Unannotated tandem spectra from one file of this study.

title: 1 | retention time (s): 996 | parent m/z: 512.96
m/z       int
168.9894  24
218.9862  37
268.9831  31
318.9795  5
468.9701  100
